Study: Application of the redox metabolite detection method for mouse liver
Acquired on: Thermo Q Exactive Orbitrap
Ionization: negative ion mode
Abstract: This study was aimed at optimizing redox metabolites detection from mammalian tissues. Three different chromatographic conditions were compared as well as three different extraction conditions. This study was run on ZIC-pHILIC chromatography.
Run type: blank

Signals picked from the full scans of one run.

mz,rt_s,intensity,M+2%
157.124,168,1.4e6,-
171.139,168,8.4e5,-
115.077,168,5.1e5,-
96.978,168,1.3e5,-
91.022,169,9.1e5,-
89.025,171,5.2e5,-
99.009,171,1.0e5,-
94.981,174,3.5e6,-
172.958,174,5.8e5,-
135.945,174,2.9e5,-
514.286,174,1.1e5,-
96.978,175,1.2e5,-
394.966,175,1.2e5,-
121.030,177,6.1e5,-
99.009,177,1.1e5,-
114.936,177,1.1e5,-
94.983,178,2.3e5,-
91.022,180,8.3e5,-
95.980,180,1.9e5,-
112.986,181,1.2e6,-
94.981,183,3.7e6,-
76.970,183,2.9e5,-
100.986,183,2.2e5,-
73.030,183,1.3e5,-
89.025,184,5.8e5,-
101.061,184,2.2e5,-
94.981,187,3.6e6,-
112.986,187,1.2e6,-
96.977,187,1.3e5,-
394.967,190,1.2e5,-
157.124,193,1.3e6,-
117.020,195,2.7e5,-
94.981,196,3.8e6,-
121.030,196,5.8e5,-
89.025,196,4.9e5,-
112.986,198,1.2e6,-
91.022,198,7.8e5,-
171.140,198,7.6e5,-
135.971,198,7.4e5,-
394.966,198,6.6e5,-
